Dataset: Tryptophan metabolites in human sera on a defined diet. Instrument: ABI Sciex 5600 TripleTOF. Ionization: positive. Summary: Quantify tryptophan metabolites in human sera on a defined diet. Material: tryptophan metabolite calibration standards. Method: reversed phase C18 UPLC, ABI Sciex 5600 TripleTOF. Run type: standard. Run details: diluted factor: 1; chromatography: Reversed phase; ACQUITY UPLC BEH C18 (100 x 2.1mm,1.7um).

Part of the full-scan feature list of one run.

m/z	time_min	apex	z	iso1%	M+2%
99.976	0.31	9.1e2	-	-	-
275.922	0.31	2.7e2	-	-	-
225.283	0.35	6.9e2	-	-	-
167.935	0.35	4.1e2	-	-	-
140.001	0.35	2.9e2	-	-	-
155.194	0.35	2.8e2	-	-	-
147.058	0.35	2.5e2	-	-	-
195.139	0.35	2.4e2	-	-	-
161.028	0.65	1.6e3	-	-	-
84.966	0.65	1.5e3	-	-	-
56.968	0.65	5.1e2	-	-	-
184.905	0.65	3.8e2	-	-	-
125.998	0.65	3.8e2	-	-	-
201.910	0.65	3.3e2	-	-	-
247.920	0.65	3.2e2	-	-	-
110.019	0.65	2.9e2	-	-	-
162.990	0.65	2.8e2	-	-	-
220.138	0.65	2.6e2	-	-	-
225.938	0.65	2.5e2	-	-	-
61.012	0.65	2.4e2	-	-	-
313.181	0.69	2.6e2	-	-	-
466.510	0.73	4.1e2	-	-	-
383.345	0.73	4.0e2	-	-	-
351.348	0.73	3.9e2	-	-	-
465.510	0.73	3.7e2	-	-	-
172.995	0.73	3.6e2	-	-	-
385.356	0.73	3.1e2	-	-	-
243.914	0.73	3.1e2	-	-	-
327.118	0.73	2.6e2	-	-	-
352.357	0.77	1.6e3	-	-	-
126.978	0.77	3.7e2	-	-	-
303.921	0.77	3.6e2	-	-	-
236.966	1.00	5.9e2	-	-	-
160.092	1.08	2.3e4	1	15	-
191.103	1.08	3.5e3	-	-	-
162.072	1.08	1.6e3	-	-	-
225.285	1.11	9.1e2	-	-	-
129.082	1.11	7.8e2	-	-	-
391.334	1.11	5.1e2	-	-	-
385.358	1.11	3.3e2	-	-	-
354.362	1.11	3.2e2	-	-	-
205.109	1.11	3.1e2	-	-	-
336.174	1.11	2.8e2	-	-	-
172.996	1.11	2.5e2	-	-	-
122.107	1.15	5.2e2	-	-	-
79.027	1.19	7.7e4	1	7	12
64.002	1.19	1.2e4	-	-	-
195.970	1.19	6.1e3	-	-	-
273.996	1.19	5.2e3	-	-	-
223.969	1.19	4.0e3	1	10	-
61.014	1.19	3.4e3	-	-	-
178.965	1.19	3.1e3	-	-	-
245.997	1.19	2.5e3	-	-	-
150.966	1.19	2.0e3	-	-	-
258.990	1.19	1.5e3	-	-	-
167.971	1.19	1.5e3	-	-	-
134.969	1.19	1.4e3	-	-	-
98.003	1.19	1.3e3	-	-	-
145.003	1.19	1.2e3	-	-	-
327.924	1.19	1.2e3	-	-	-
101.011	1.19	8.7e2	-	-	-
162.990	1.19	8.4e2	-	-	-
180.965	1.19	8.0e2	-	-	-
197.967	1.19	5.8e2	-	-	-
193.975	1.19	5.5e2	-	-	-
149.958	1.19	5.0e2	-	-	-
90.491	1.19	4.8e2	-	-	-
340.915	1.19	4.5e2	-	-	-
161.960	1.19	4.0e2	-	-	-
182.962	1.19	3.3e2	-	-	-
134.933	1.19	2.5e2	-	-	-
133.961	1.23	1.8e3	-	-	-
220.205	1.23	5.1e2	-	-	-
118.936	1.23	4.7e2	-	-	-
273.960	1.23	3.6e2	-	-	-
163.958	1.23	3.5e2	-	-	-
131.964	1.23	3.0e2	-	-	-
145.945	1.69	1.5e3	1	12	-
303.921	1.69	3.4e2	-	-	-
142.979	1.69	3.0e2	-	-	-
206.048	1.69	2.5e2	-	-	-
110.970	1.73	2.7e2	-	-	-
96.969	1.77	4.5e3	-	-	-
158.978	1.77	3.8e3	-	-	-
130.979	1.77	3.4e3	-	-	-
112.966	1.77	2.6e3	-	-	-
352.357	1.77	1.9e3	-	-	-
117.946	1.77	1.7e3	1	12	-
143.973	1.77	1.1e3	-	-	-
97.975	1.77	1.0e3	-	-	-
99.977	1.77	7.9e2	-	-	-
129.082	1.77	6.8e2	-	-	-
391.335	1.77	3.4e2	-	-	-
358.248	1.77	2.6e2	-	-	-
383.343	1.77	2.5e2	-	-	-
245.884	1.77	2.5e2	-	-	-
194.140	1.77	2.4e2	-	-	-
126.979	1.80	4.6e2	-	-	-
209.116	2.00	1.5e4	1	14	-
192.087	2.00	1.3e4	1	15	2
